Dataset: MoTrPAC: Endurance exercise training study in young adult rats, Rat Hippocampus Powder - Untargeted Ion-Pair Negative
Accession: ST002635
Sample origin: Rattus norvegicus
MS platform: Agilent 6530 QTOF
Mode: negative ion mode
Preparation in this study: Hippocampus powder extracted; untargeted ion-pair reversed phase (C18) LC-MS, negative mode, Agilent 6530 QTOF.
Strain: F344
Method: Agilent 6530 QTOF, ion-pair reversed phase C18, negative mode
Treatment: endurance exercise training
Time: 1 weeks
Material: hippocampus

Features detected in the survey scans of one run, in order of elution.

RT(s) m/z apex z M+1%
625 1037.146 1.4e3 1 61
625 969.152 1.4e3 - -
625 68.328 1.4e3 - -
625 771.095 1.3e3 - -
625 432.025 1.2e3 - -
625 1053.204 1.1e3 - -
625 672.130 1.1e3 - -
625 182.047 1.0e3 - -
625 226.036 1.0e3 - -
625 95.253 9.8e2 - -
626 650.146 4.2e3 - -
626 790.169 4.1e3 1 38
626 1158.134 3.7e3 1 51
626 848.056 3.0e3 1 31
626 949.213 3.0e3 1 43
626 1056.186 2.7e3 1 45
626 991.134 2.7e3 - -
626 1075.185 2.7e3 1 43
626 749.114 2.7e3 1 31
626 727.132 2.3e3 - -
626 96.010 2.1e3 - -
626 1188.442 2.1e3 1 50
626 68.162 1.7e3 - -
626 840.388 1.5e3 - -
626 1097.165 1.5e3 - -
626 68.080 1.4e3 - -
626 1166.460 1.3e3 1 52
626 798.341 1.3e3 - -
626 1196.105 1.1e3 1 42
626 1072.172 1.1e3 - -
626 407.068 1.0e3 - -
626 626.143 1.0e3 - -
626 655.153 9.5e2 - -
626 1094.160 9.4e2 - -
627 1174.127 2.0e3 - -
627 68.245 1.7e3 - -
627 812.148 1.6e3 1 41
627 809.034 1.6e3 - -
628 823.153 1.5e3 1 68
628 743.026 1.1e3 - -
628 1035.162 1.0e3 1 71
628 605.110 8.9e2 - -
629 766.156 3.9e3 1 36
629 1013.178 2.3e3 1 38
629 587.097 1.7e3 - -
630 810.121 3.4e3 1 34
630 1136.191 2.4e3 - -
630 693.189 2.1e3 1 45
630 709.089 1.8e3 1 40
630 671.206 1.8e3 - -
630 237.007 1.3e3 - -
630 1057.148 8.8e2 - -
631 191.020 1.7e3 - -
631 1194.143 9.4e2 - -
632 991.081 3.7e3 1 44
632 569.026 2.5e3 - -
632 937.148 2.5e3 1 48
632 695.282 2.4e3 1 31
632 830.189 2.3e3 1 66
632 874.151 2.1e3 - -
632 738.983 1.2e3 - -
632 731.070 1.1e3 - -
632 1014.063 9.9e2 - -
632 588.032 9.0e2 - -
633 798.235 2.7e3 1 57
633 854.126 2.7e3 1 33
633 654.003 2.2e3 - -
633 1081.380 2.1e3 1 76
633 876.110 1.4e3 - -
633 1035.019 1.3e3 - -
633 959.131 1.2e3 - -
633 760.963 9.8e2 - -
634 795.260 4.1e3 1 50
634 509.141 3.6e3 1 32
634 515.090 2.1e3 - -
634 512.114 1.6e3 - -
634 877.262 1.6e3 - -
634 892.118 1.3e3 1 67
634 600.068 1.2e3 - -
634 883.212 1.2e3 - -
634 675.984 1.1e3 - -
634 940.002 1.0e3 - -
634 880.240 9.7e2 1 55
634 610.112 9.6e2 - -
634 936.082 9.3e2 - -
634 898.098 9.2e2 - -
635 591.142 2.2e3 - -
635 957.971 1.3e3 - -
635 914.098 1.1e3 - -
635 685.048 9.3e2 - -
635 594.118 9.1e2 - -
636 1033.988 2.2e3 - -
637 877.922 1.2e3 - -
638 622.991 3.4e3 - -
638 707.972 2.7e3 - -
638 685.987 1.3e3 - -
638 686.036 1.2e3 - -
638 793.103 1.2e3 1 80
638 962.899 9.9e2 - -
639 708.124 2.0e3 1 72
639 792.945 1.8e3 - -
639 876.062 1.1e3 - -
640 665.156 3.0e3 1 28
640 854.084 1.3e3 - -
641 521.984 2.5e3 - -
641 533.176 9.1e2 - -
642 1057.157 2.1e3 1 67
642 869.127 2.0e3 1 37
642 833.104 1.2e3 - -
643 891.109 3.1e3 - -
643 1035.175 2.9e3 1 36
643 828.116 2.5e3 - -
643 850.110 8.7e2 - -
644 976.090 1.3e3 1 48
644 804.885 1.0e3 - -
646 621.039 2.3e3 1 45
647 482.962 1.2e3 - -
648 707.078 3.8e3 1 36
648 638.030 2.1e3 1 29
648 1050.129 1.9e3 - -
648 751.042 1.3e3 - -
648 191.020 1.2e3 - -
648 826.010 9.1e2 - -
649 1192.092 3.4e3 1 52
649 1028.148 2.8e3 1 44
649 302.052 2.7e3 - -
649 729.060 1.6e3 - -
649 1170.108 1.5e3 1 44
649 1072.110 1.2e3 1 48
649 896.327 1.0e3 - -
649 936.963 9.9e2 - -
650 893.005 3.3e3 1 36
650 914.984 1.2e3 - -
650 419.987 1.1e3 - -
650 427.025 1.0e3 - -
651 755.075 2.1e3 - -
651 1087.135 2.0e3 1 37
651 558.900 1.4e3 - -
651 776.108 1.4e3 - -
651 587.977 1.2e3 - -
651 1109.117 1.1e3 1 43
652 549.952 2.4e3 - -
652 739.202 1.6e3 - -
652 521.007 1.0e3 - -
652 625.938 9.5e2 - -
652 1087.876 8.7e2 - -
653 1072.916 1.2e3 - -
653 788.046 1.2e3 1 42
653 1050.937 1.1e3 1 72
653 1068.904 1.1e3 - -
653 561.906 1.1e3 - -
654 612.948 4.0e3 1 22
654 1078.928 3.3e3 1 26
654 1100.909 1.9e3 1 31
654 1065.896 1.8e3 - -
654 603.954 1.3e3 - -
654 1122.893 9.7e2 - -
654 697.924 9.1e2 - -
655 771.949 9.2e2 - -
656 634.929 1.5e3 - -
656 768.180 1.2e3 1 50
656 719.906 1.2e3 - -
656 733.147 1.0e3 - -
657 652.046 2.8e3 - -
657 804.882 1.1e3 - -
657 812.143 9.3e2 - -
657 824.182 9.2e2 - -
658 674.028 1.1e3 - -
662 663.046 1.1e3 - -
666 683.129 1.2e3 - -
668 741.809 1.0e3 - -
672 84.992 2.9e3 - -
672 194.989 2.2e3 - -
672 459.193 1.7e3 - -
672 443.183 1.5e3 - -
672 130.993 1.4e3 - -
672 395.149 1.3e3 - -
673 112.986 3.1e3 - -
673 132.924 3.0e3 - -
673 178.978 2.8e3 - -
674 1146.069 3.3e3 1 43
675 161.914 1.7e3 - -
675 1168.053 1.2e3 1 52
675 162.983 1.1e3 - -
676 1093.663 1.7e3 1 51
676 1109.126 1.3e3 1 57
676 1082.672 1.1e3 2 108
677 1082.168 2.3e3 1 50
677 226.995 2.0e3 - -
677 259.002 1.6e3 - -
677 377.191 1.4e3 - -
677 1131.105 1.3e3 1 45
677 1104.148 1.2e3 1 48
677 1149.076 1.1e3 1 42
678 1129.092 9.3e2 1 53
679 131.945 9.9e2 - -
679 63.993 9.5e2 - -
681 100.934 1.4e3 - -
681 892.072 1.2e3 - -
681 930.030 1.1e3 - -
681 886.067 9.2e2 - -
682 999.321 1.2e3 1 38
683 1084.300 1.0e3 - -
683 1015.011 1.0e3 - -
688 937.056 1.1e3 - -
689 1062.019 4.0e3 1 23
689 966.000 3.2e3 - -
689 119.036 2.8e3 - -
689 830.100 2.4e3 - -
689 1051.948 1.6e3 - -
690 996.006 1.2e3 - -
691 402.297 1.8e3 1 33
692 366.265 3.6e3 1 23
692 372.214 3.2e3 1 22
692 910.152 1.2e3 1 43
694 316.921 1.9e3 - -
694 399.324 1.8e3 - -
694 967.053 9.6e2 - -
695 919.022 1.5e3 - -
700 477.185 2.7e3 1 34
700 168.990 2.5e3 - -
705 825.293 1.0e3 1 70
706 327.197 2.3e3 - -
706 259.000 1.2e3 - -
710 357.312 1.6e3 - -
711 486.876 1.6e3 - -
713 339.301 3.9e3 1 32
714 231.944 1.5e3 - -
715 244.986 2.9e3 - -
715 59.014 2.2e3 - -
716 180.989 1.2e3 - -
717 343.259 1.5e3 - -
717 509.190 1.3e3 - -
717 276.992 1.1e3 - -
719 1081.718 1.6e3 - -
720 741.809 2.0e3 - -
721 1166.694 1.5e3 - -
723 1122.998 9.4e2 - -
724 656.831 2.0e3 - -
724 115.921 1.8e3 - -
724 116.929 1.1e3 - -
726 826.786 2.0e3 - -
727 432.272 2.6e3 1 34
727 357.312 1.7e3 1 37
727 571.854 1.5e3 - -
727 808.598 9.5e2 - -
728 1141.343 2.5e3 1 50
728 996.741 1.7e3 - -
728 1163.325 1.4e3 1 59
729 911.764 1.9e3 - -
729 387.026 1.5e3 - -
731 551.031 1.5e3 - -
732 511.016 1.2e3 - -
732 554.009 9.8e2 - -
733 469.031 1.9e3 - -
733 389.239 1.2e3 - -
734 545.017 1.9e3 - -
734 507.976 1.2e3 - -
735 381.010 1.8e3 - -
735 539.000 1.7e3 - -
735 627.018 1.6e3 - -
735 669.007 1.4e3 - -
735 119.036 1.3e3 - -
735 547.990 1.3e3 - -
735 671.981 1.3e3 - -
735 629.994 1.2e3 - -
735 711.997 9.9e2 - -
736 505.001 2.1e3 - -
736 580.988 1.7e3 - -
736 621.002 1.6e3 1 43
736 583.962 1.3e3 - -
736 299.006 1.3e3 - -
736 665.966 1.2e3 - -
736 709.028 9.1e2 - -
736 674.956 8.8e2 - -
737 463.013 3.2e3 - -
737 427.353 1.3e3 - -
737 217.003 1.3e3 - -
737 556.982 1.0e3 - -
738 465.987 2.1e3 1 22
738 587.004 2.0e3 - -
738 430.329 1.8e3 - -
738 456.997 1.5e3 - -
738 498.985 1.3e3 - -
738 703.005 1.2e3 - -
738 422.998 9.6e2 - -
738 662.992 9.4e2 - -
739 623.976 1.1e3 - -
740 276.992 1.1e3 - -
742 425.971 9.3e2 - -
744 1181.373 1.1e3 1 60
746 225.926 2.6e3 - -
747 414.261 2.8e3 1 36
747 589.980 1.5e3 - -
747 748.155 9.6e2 - -
748 405.229 9.2e2 - -
749 505.008 1.1e3 - -
749 1009.102 9.2e2 - -
750 924.125 1.2e3 - -
750 551.027 9.8e2 - -
753 294.983 1.2e3 - -
754 820.768 9.9e2 - -
757 112.985 1.6e3 - -
757 713.042 9.2e2 - -
760 402.297 1.2e3 - -
760 557.042 9.0e2 - -
761 484.374 1.5e3 - -
761 587.014 1.1e3 - -
761 545.018 9.7e2 - -
762 554.006 9.4e2 - -
763 551.035 1.4e3 - -
764 545.031 1.0e3 - -
766 472.003 1.4e3 - -
767 675.029 1.3e3 - -
767 613.019 1.1e3 - -
767 905.746 9.7e2 - -
767 939.999 9.6e2 - -
767 761.020 9.0e2 - -
768 645.014 9.2e2 - -
768 575.037 9.2e2 - -
769 749.043 9.7e2 - -
770 783.051 9.6e2 - -
770 629.016 9.2e2 - -
770 513.991 8.7e2 - -
771 425.339 1.5e3 - -
771 609.028 1.1e3 - -
771 685.057 9.5e2 - -
771 817.032 9.5e2 - -
771 559.046 9.2e2 - -
772 387.026 1.2e3 - -
772 677.029 1.2e3 - -
772 747.032 1.1e3 - -
772 801.036 9.8e2 - -
773 727.033 1.4e3 - -
773 400.245 1.2e3 - -
773 623.038 9.4e2 - -
774 639.036 1.1e3 - -
774 621.047 1.0e3 - -
774 587.024 9.5e2 - -
774 777.055 9.2e2 - -
775 707.033 1.3e3 - -
775 717.020 1.1e3 - -
775 647.030 9.4e2 - -
776 645.034 1.3e3 - -
776 661.029 1.0e3 - -
777 585.023 1.1e3 - -
777 725.031 1.0e3 - -
778 401.338 1.2e3 - -
778 577.042 1.0e3 - -
778 581.022 9.3e2 - -
779 709.029 1.3e3 - -
779 873.039 1.0e3 - -
779 555.026 9.7e2 3 108
780 428.277 1.7e3 - -
780 783.033 1.5e3 - -
780 749.058 1.2e3 - -
780 663.047 1.2e3 - -
780 779.023 1.1e3 - -
780 655.043 1.1e3 - -
780 161.914 1.0e3 - -
781 558.328 2.1e3 1 44
781 759.033 1.7e3 - -
781 639.031 1.4e3 - -
781 677.042 1.4e3 - -
781 655.030 1.2e3 - -
781 665.030 1.2e3 - -
781 713.025 1.2e3 - -
781 811.039 1.2e3 - -
781 867.032 9.1e2 - -
781 827.043 9.1e2 - -
782 729.023 1.4e3 - -
782 673.039 1.3e3 - -
782 797.033 1.0e3 - -
782 899.050 9.1e2 - -
783 629.037 1.3e3 - -
783 753.038 1.3e3 - -
783 817.039 1.3e3 - -
783 653.028 1.1e3 - -
783 621.029 9.6e2 - -
783 638.044 9.0e2 - -
784 721.026 1.3e3 - -
784 597.031 1.2e3 - -
784 897.044 1.2e3 - -
784 595.031 1.1e3 - -
784 601.029 1.0e3 - -
784 667.044 9.9e2 - -
785 711.039 1.5e3 - -
785 675.032 1.4e3 - -
785 767.035 1.4e3 - -
785 671.047 1.3e3 - -
785 693.041 1.2e3 - -
785 749.048 1.2e3 - -
785 613.025 9.9e2 - -
786 839.030 1.4e3 - -
786 661.020 1.0e3 - -
786 903.039 9.7e2 - -
787 757.027 1.3e3 - -
787 901.040 1.1e3 - -
787 605.030 1.1e3 - -
787 589.035 1.0e3 - -
